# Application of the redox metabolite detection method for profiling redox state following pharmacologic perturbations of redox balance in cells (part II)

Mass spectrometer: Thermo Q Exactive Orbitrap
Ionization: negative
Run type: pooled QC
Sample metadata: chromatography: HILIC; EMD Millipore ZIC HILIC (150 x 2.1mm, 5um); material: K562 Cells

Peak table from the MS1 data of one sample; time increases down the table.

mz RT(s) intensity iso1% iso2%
230.067 518 7.2e4 - -
358.126 518 7.0e4 - -
377.089 518 6.9e4 - -
534.219 518 6.9e4 - -
407.990 518 6.7e4 - -
382.064 518 5.9e4 - -
229.948 518 5.9e4 - -
547.169 519 1.1e5 - -
366.110 520 8.7e5 - -
197.808 520 5.0e5 - -
323.080 520 4.1e5 - -
298.115 520 2.8e5 4 -
397.080 520 2.4e5 7 -
350.032 520 1.6e5 - -
270.946 520 1.3e5 - -
137.987 520 1.3e5 - -
86.033 520 1.2e5 - -
335.017 520 1.2e5 - -
369.122 520 1.1e5 - -
371.020 520 9.3e4 - -
309.047 520 8.5e4 - -
427.127 520 7.8e4 - -
230.003 520 7.4e4 - -
429.153 520 6.4e4 - -
231.051 520 6.2e4 - -
343.089 520 6.1e4 - -
364.119 522 9.3e4 - -
352.029 522 8.6e4 - -
439.149 523 4.7e5 28 -
74.025 523 3.2e5 - -
355.052 523 3.1e5 - -
199.805 523 2.9e5 - -
305.052 523 2.8e5 22 -
228.064 523 2.8e5 - -
448.123 523 1.5e5 7 -
395.100 523 1.3e5 - -
481.101 523 1.1e5 - -
574.095 523 1.1e5 15 -
245.959 523 9.7e4 - -
322.083 523 9.6e4 - -
483.098 523 8.4e4 - -
72.009 523 8.2e4 - -
256.050 523 6.5e4 - -
612.173 523 6.3e4 - -
310.078 523 5.9e4 - -
565.203 523 5.9e4 - -
401.029 523 5.9e4 - -
255.233 525 4.1e5 - -
680.249 525 2.7e5 24 30
129.092 525 2.3e5 - -
549.175 525 1.9e5 11 28
331.556 525 1.8e5 - -
194.049 525 1.6e5 - -
192.989 525 1.4e5 - -
588.176 525 1.3e5 28 -
241.072 525 1.1e5 - -
164.072 525 1.0e5 - -
423.143 525 9.7e4 - -
118.005 525 8.7e4 - -
437.163 525 7.6e4 - -
375.154 525 7.6e4 - -
319.091 525 7.4e4 - -
184.961 525 7.2e4 - -
227.993 525 6.7e4 - -
413.040 525 6.7e4 - -
466.134 525 6.6e4 - -
300.086 525 6.2e4 - -
228.965 525 5.8e4 - -
166.039 527 5.6e5 - -
288.120 527 4.5e5 10 -
554.213 527 4.1e5 23 36
226.049 527 4.0e5 - -
316.117 527 2.7e5 19 17
328.079 527 2.2e5 - -
168.036 527 2.1e5 - -
411.166 527 2.0e5 9 -
78.959 527 2.0e5 - -
152.996 527 1.7e5 - -
190.018 527 1.7e5 - -
249.109 527 1.7e5 - -
125.001 527 1.6e5 - -
297.109 527 1.5e5 - -
155.059 527 1.5e5 - -
816.355 527 1.4e5 - -
168.082 527 1.4e5 - -
428.110 527 1.3e5 - -
230.020 527 1.3e5 - -
131.059 527 1.2e5 - -
302.101 527 1.1e5 - -
559.249 527 1.1e5 - -
264.161 527 1.0e5 - -
690.321 527 9.5e4 - -
353.037 527 8.2e4 - -
144.030 527 8.2e4 - -
386.123 527 8.1e4 - -
367.047 527 8.0e4 - -
445.124 527 7.9e4 - -
210.034 527 7.1e4 - -
417.189 527 6.3e4 - -
324.058 527 5.8e4 - -
